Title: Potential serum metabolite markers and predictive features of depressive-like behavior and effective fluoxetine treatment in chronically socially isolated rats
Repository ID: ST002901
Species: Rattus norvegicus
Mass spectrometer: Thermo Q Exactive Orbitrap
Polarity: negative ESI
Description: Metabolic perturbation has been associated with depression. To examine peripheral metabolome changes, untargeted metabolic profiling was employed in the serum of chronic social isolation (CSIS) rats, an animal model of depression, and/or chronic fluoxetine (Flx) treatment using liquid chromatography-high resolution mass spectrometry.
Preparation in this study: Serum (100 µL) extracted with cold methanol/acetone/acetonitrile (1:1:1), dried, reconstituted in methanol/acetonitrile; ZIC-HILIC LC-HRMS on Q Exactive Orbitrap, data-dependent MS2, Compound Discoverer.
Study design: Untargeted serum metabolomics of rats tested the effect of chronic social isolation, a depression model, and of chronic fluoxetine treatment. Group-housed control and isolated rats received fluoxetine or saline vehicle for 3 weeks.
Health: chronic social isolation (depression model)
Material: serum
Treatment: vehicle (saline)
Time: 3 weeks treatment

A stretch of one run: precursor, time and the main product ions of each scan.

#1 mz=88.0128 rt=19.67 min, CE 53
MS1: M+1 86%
m/e, norm. int.
61.4933, 100
76.2831, 96
78.0687, 90
76.5828, 89
55.0305, 75

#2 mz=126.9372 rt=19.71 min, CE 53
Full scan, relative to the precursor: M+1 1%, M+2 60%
m/e, norm. int.
82.9465, 100
112.6549, 51
102.0116, 44
63.5074, 43
118.7920, 42
67.0590, 36
57.5797, 34

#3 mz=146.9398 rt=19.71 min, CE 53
m/e, norm. int.
61.9882, 100
89.0250, 7
137.8521, 5
111.1000, 4

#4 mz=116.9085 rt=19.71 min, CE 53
m/e, norm. int.
99.9266, 100
87.9031, 37

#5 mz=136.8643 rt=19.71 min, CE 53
m/e, norm. int.
93.0354, 100
136.8639, 24
76.2251, 18
88.7428, 17
73.7819, 17
113.8475, 17
95.4613, 16
58.8350, 16
98.8509, 15
55.6403, 15
61.4576, 13

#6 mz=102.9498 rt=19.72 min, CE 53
m/e, norm. int.
59.0138, 100
73.0297, 90
57.0345, 72

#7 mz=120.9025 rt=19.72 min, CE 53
m/e, norm. int.
104.5139, 100
64.3905, 96

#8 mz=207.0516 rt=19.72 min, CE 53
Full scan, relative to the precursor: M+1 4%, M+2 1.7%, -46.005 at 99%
m/e, norm. int.
80.2479, 100
193.9701, 99
100.3713, 92
73.2519, 91
97.1499, 85
50.0849, 81
140.0657, 80
60.6526, 76
54.5486, 75
61.5904, 74

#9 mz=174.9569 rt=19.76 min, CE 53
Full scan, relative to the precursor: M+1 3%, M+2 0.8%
m/e, norm. int.
146.9625, 100
118.9676, 84
90.9722, 53
174.9574, 9

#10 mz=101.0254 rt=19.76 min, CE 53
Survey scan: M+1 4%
m/e, norm. int.
73.0297, 100
59.0137, 89
91.9733, 75
50.6431, 55
68.7454, 51
51.4575, 49
51.8795, 45

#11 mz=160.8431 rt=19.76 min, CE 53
m/e, norm. int.
160.8432, 100
73.0297, 65
59.0137, 63
91.9753, 44
110.0645, 26

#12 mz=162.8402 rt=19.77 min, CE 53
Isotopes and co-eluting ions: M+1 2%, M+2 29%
m/e, norm. int.
162.8402, 100
109.2311, 33
103.9512, 28
90.5978, 28
107.2326, 26
101.2145, 25
68.2859, 25
109.0292, 24
76.5767, 24
75.8558, 23
62.1935, 23

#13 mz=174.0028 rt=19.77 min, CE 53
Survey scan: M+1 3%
m/e, norm. int.
61.9883, 100
65.9770, 6
118.8747, 6
56.9388, 6

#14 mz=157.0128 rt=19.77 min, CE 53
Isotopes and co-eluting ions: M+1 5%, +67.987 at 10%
m/e, norm. int.
89.0251, 100
129.0634, 26
63.4304, 21
152.8918, 20

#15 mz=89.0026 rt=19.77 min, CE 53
m/e, norm. int.
71.0139, 100
87.0093, 71
72.9933, 22

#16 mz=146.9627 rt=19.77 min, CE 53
m/e, norm. int.
61.9883, 100

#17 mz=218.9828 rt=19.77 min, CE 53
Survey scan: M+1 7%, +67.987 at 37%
m/e, norm. int.
182.7496, 100
84.6388, 99
63.0915, 95
97.3536, 94
158.3382, 93
68.7842, 86
50.9484, 74

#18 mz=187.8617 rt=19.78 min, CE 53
m/e, norm. int.
179.0813, 100
61.9885, 75
65.8877, 67
69.0284, 61

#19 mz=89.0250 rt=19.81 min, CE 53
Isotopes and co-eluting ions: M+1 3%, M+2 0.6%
m/e, norm. int.
89.0251, 100
71.0140, 3
87.0093, 2

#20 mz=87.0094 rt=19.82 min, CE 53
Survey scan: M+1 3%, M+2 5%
m/e, norm. int.
87.0094, 100
56.0872, 25
70.9151, 24
64.8352, 23
58.6435, 22
50.8028, 22
50.7792, 19

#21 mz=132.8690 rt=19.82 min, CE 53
m/e, norm. int.
132.8692, 100
91.9732, 13
67.5351, 11
57.0281, 10

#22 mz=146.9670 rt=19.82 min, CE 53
m/e, norm. int.
61.9883, 100
89.0250, 10
118.9676, 6
87.9256, 4

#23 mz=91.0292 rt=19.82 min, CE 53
m/e, norm. int.
91.0294, 100
60.8930, 21
54.2578, 21
85.3994, 18
88.7321, 18
50.1310, 16

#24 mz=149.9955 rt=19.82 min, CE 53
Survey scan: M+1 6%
m/e, norm. int.
101.0268, 100
83.0480, 98
58.9751, 96
56.0387, 86
55.9895, 82

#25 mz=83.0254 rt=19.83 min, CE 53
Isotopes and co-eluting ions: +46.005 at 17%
m/e, norm. int.
83.0255, 100
75.9024, 34
75.0034, 32
51.9586, 31
63.0507, 31
65.0457, 30
75.9512, 29
51.9188, 27
78.0386, 25
64.8823, 23

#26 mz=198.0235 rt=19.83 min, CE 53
m/e, norm. int.
192.9851, 100
198.0255, 91
100.9870, 79
61.9879, 78

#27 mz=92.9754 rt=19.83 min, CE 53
m/e, norm. int.
84.2776, 100
50.1491, 97

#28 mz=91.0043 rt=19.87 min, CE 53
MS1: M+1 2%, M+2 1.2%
m/e, norm. int.
79.7147, 100
70.9815, 95
50.2409, 83

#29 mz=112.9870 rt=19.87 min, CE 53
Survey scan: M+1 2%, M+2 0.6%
m/e, norm. int.
68.9958, 100
70.4670, 15
88.8433, 14

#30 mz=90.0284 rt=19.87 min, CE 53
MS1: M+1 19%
m/e, norm. int.
90.0285, 100
88.0129, 5
51.0398, 4
85.3127, 4
72.5912, 4
60.4880, 4
58.5267, 4

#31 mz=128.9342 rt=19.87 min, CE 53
m/e, norm. int.
84.9437, 100
88.3542, 39
111.7069, 36

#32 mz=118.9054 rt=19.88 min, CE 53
m/e, norm. int.
91.5683, 100
89.6170, 97
68.4677, 94
73.5577, 82

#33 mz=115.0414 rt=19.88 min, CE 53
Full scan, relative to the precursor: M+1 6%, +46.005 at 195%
m/e, norm. int.
104.5239, 100
84.5334, 90
108.6007, 88
93.7896, 83
58.5403, 76
56.3100, 68
56.9346, 67

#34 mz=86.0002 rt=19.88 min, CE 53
m/e, norm. int.
86.0002, 100
71.1490, 44
66.8062, 42
83.6972, 41
54.3064, 40
61.2481, 40
55.3669, 36

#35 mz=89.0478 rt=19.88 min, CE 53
m/e, norm. int.
71.0139, 100
87.0092, 75

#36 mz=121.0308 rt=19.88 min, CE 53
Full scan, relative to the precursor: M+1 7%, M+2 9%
m/e, norm. int.
121.0307, 100
60.8924, 19
100.9937, 16
52.9854, 13

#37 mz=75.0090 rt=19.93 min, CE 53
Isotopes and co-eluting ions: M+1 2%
m/e, norm. int.
75.0090, 100
68.3868, 10
71.0858, 10

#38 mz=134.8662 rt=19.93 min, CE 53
m/e, norm. int.
134.8667, 100
89.0250, 14
126.6524, 14
88.5924, 13
94.6946, 13
56.5942, 12
79.9560, 12
50.4543, 11

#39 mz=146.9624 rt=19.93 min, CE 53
m/e, norm. int.
61.9883, 100
118.9675, 15
90.9721, 10
87.9259, 7
89.0252, 7

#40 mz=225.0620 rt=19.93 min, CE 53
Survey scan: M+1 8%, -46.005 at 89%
m/e, norm. int.
197.9224, 100
90.2779, 97
191.9374, 97
213.4413, 96
57.7884, 88
65.3036, 87

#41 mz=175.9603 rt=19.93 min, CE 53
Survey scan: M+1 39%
m/e, norm. int.
147.9657, 100
97.0593, 49
116.1090, 47
174.1155, 42
55.0053, 41

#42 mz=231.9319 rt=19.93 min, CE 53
m/e, norm. int.
226.6094, 100
79.2741, 84
91.9742, 83
83.7211, 82
61.8066, 82
87.9884, 79
68.1411, 76
84.7261, 73
62.8556, 71
58.2681, 71
54.9308, 66

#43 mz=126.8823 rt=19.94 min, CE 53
m/e, norm. int.
82.9465, 100
55.8813, 66
80.2142, 64
113.0170, 61
79.0373, 52
58.3995, 51
59.8384, 48

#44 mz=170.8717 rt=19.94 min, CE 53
m/e, norm. int.
69.8430, 100
114.0922, 90
68.5087, 83
61.0919, 72

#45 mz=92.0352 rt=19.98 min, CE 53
m/e, norm. int.
92.0352, 100
84.7685, 9
58.4751, 8
65.8912, 8
68.8168, 8

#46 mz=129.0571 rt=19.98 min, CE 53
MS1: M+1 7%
m/e, norm. int.
84.9437, 100
92.1495, 50
77.6370, 41
87.8297, 37
65.3223, 37
54.2357, 33

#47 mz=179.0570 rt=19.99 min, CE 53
m/e, norm. int.
150.9549, 100
97.0183, 97
57.9756, 80
78.0746, 66

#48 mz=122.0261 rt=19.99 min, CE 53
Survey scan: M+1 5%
m/e, norm. int.
94.0308, 100
122.0264, 62
116.0032, 47
78.8724, 46
61.9880, 41

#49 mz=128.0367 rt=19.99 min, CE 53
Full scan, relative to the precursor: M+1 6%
m/e, norm. int.
128.0368, 100
60.0034, 43
60.3215, 42
53.8282, 36
55.7076, 35
52.8578, 33

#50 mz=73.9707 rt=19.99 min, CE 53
m/e, norm. int.
51.9377, 100

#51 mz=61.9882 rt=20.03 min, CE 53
m/e, norm. int.
61.9883, 100

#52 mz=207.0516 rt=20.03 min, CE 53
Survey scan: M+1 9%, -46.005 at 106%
m/e, norm. int.
116.9897, 100
112.7317, 87
92.4277, 80
149.4998, 79
67.3526, 77
95.5999, 75
53.9599, 73
75.5920, 66

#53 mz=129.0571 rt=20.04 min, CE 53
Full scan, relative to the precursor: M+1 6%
m/e, norm. int.
85.0667, 100
126.4637, 58
60.7649, 41
96.4874, 40
98.5931, 40
56.2235, 32

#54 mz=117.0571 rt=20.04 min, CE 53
m/e, norm. int.
99.9271, 100
117.0573, 96
91.9758, 93
71.0502, 73

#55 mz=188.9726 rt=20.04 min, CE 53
m/e, norm. int.
160.9778, 100
59.0135, 39
93.8650, 38
112.0546, 36

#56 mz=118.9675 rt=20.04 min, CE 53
m/e, norm. int.
82.3941, 100
86.4251, 99
61.1538, 91
52.8787, 79

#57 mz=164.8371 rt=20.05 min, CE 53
m/e, norm. int.
121.1678, 100
159.7523, 94
94.3099, 91
98.2584, 89
161.1316, 88
69.5214, 87
95.8906, 85
89.0189, 82
58.3311, 79
71.7856, 78
75.2134, 75

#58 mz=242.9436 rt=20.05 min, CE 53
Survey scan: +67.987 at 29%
m/e, norm. int.
114.4293, 100
115.4731, 95
105.7544, 89
77.5157, 87
88.8362, 86
60.5797, 86
223.6549, 86
56.6059, 83
183.7529, 80
97.2409, 77
69.3024, 77
62.0960, 76
60.1273, 72
58.5376, 72

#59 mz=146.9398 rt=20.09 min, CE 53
m/e, norm. int.
61.9883, 100
90.9724, 30
118.9674, 30
87.9262, 8
94.9035, 6
84.0940, 6
57.9576, 6
80.9730, 5

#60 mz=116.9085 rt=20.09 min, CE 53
m/e, norm. int.
99.9268, 100
73.0297, 36
53.9505, 34
60.0546, 34

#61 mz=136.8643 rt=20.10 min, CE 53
m/e, norm. int.
93.0355, 100
136.8642, 66
67.5759, 22
91.5773, 21
69.3200, 20
85.2329, 19

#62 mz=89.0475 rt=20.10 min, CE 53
m/e, norm. int.
71.0139, 100
87.0094, 70

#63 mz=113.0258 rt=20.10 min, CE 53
m/e, norm. int.
68.9958, 100
85.0300, 15
103.9495, 14

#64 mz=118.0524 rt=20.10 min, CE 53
m/e, norm. int.
74.0251, 100
70.9012, 73
88.9585, 67
50.9068, 66

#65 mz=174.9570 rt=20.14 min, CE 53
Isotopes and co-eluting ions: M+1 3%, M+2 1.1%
m/e, norm. int.
118.9677, 100
146.9625, 88
90.9722, 50
174.9569, 7

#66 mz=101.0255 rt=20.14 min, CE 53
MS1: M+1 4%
m/e, norm. int.
73.0297, 100
59.0137, 74
101.0249, 64
91.9758, 54
77.8779, 49

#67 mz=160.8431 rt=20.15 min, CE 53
m/e, norm. int.
160.8429, 100
73.0295, 67
139.5135, 44
59.0137, 31
68.3827, 31
82.7921, 30
80.4285, 28

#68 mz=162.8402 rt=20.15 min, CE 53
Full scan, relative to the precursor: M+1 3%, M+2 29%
m/e, norm. int.
162.8406, 100
107.8591, 28
154.0948, 27
113.0621, 26

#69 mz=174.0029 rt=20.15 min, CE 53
m/e, norm. int.
61.9883, 100
89.0253, 8
78.4321, 7
108.7265, 6
61.4735, 6
50.1298, 6
51.0324, 5

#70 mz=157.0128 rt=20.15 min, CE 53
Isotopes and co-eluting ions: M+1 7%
m/e, norm. int.
89.0252, 100
79.8964, 30
87.3694, 28
55.1649, 28
52.6688, 24

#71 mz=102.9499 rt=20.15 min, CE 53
m/e, norm. int.
59.0138, 100
57.0344, 62
73.0296, 60
82.9123, 30

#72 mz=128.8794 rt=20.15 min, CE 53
m/e, norm. int.
84.9438, 100
113.3698, 60
126.0152, 55
110.8695, 52
54.0873, 52
56.6594, 44

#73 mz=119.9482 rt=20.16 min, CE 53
m/e, norm. int.
61.9884, 100
76.2292, 21
64.5788, 21
107.0943, 20
85.5682, 19
51.7473, 16

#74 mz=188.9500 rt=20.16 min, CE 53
m/e, norm. int.
160.9788, 100
137.4132, 94
82.9519, 89
75.8353, 86
68.1088, 80

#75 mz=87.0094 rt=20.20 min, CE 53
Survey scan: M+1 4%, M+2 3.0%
m/e, norm. int.
87.0094, 100
74.0889, 18
65.2066, 17
51.3475, 16
56.6457, 15

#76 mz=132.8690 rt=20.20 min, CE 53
m/e, norm. int.
132.8692, 100
105.5826, 12
81.6451, 11
91.3170, 11
117.4761, 11
80.3737, 10
104.2620, 10
50.7823, 8

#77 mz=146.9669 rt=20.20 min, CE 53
m/e, norm. int.
61.9883, 100
118.9679, 27
90.9722, 23
67.9675, 6
118.9758, 6
89.9905, 5
106.8667, 5
60.9430, 5

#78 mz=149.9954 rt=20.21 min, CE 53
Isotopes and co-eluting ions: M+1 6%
m/e, norm. int.
149.9951, 100
117.6832, 80
71.4580, 75
94.5145, 75
84.3992, 74
63.7590, 70
57.6922, 69
63.7782, 66
57.2279, 60

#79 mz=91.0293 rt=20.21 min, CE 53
m/e, norm. int.
91.0294, 100
73.1702, 23
63.3760, 22
60.1970, 21
60.2949, 20

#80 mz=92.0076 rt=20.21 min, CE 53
m/e, norm. int.
55.0004, 100
51.9852, 90
51.1426, 89
51.4943, 81

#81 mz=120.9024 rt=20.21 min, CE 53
m/e, norm. int.
74.9020, 100
92.4563, 94
50.8083, 88
53.8076, 77

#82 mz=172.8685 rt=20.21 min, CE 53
m/e, norm. int.
140.2648, 100
60.7765, 100
123.9171, 91
88.4251, 91
66.5883, 89
84.2898, 83
51.3532, 82
64.4998, 79
51.1143, 76

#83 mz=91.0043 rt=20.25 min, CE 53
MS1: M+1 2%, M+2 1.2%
m/e, norm. int.
66.7641, 100

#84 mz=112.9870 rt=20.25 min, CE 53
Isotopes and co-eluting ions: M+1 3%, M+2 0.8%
m/e, norm. int.
68.9957, 100
85.0297, 21
57.9787, 15
78.0366, 14

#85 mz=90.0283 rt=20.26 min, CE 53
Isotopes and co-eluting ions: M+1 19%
m/e, norm. int.
90.0285, 100
63.0723, 5
69.2219, 4
58.4211, 4
54.2922, 4

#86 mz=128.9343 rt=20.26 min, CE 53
m/e, norm. int.
84.9436, 100
109.5267, 49
98.0846, 48
60.3633, 44
61.2017, 40

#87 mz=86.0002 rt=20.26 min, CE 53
m/e, norm. int.
86.0002, 100
54.0746, 44
67.9263, 43
67.4062, 40
52.3592, 37

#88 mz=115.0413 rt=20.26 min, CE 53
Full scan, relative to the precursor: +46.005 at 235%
m/e, norm. int.
103.1734, 100
109.9679, 94
110.7045, 80
58.8859, 74

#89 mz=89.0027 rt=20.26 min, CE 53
m/e, norm. int.
71.0139, 100
87.0094, 72

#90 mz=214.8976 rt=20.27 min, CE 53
m/e, norm. int.
101.7870, 100
111.4973, 100
64.3661, 99
65.7828, 92

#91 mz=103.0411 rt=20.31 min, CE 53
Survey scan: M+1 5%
m/e, norm. int.
59.0137, 100
57.0344, 75
103.0414, 68
73.0296, 68
91.8690, 23
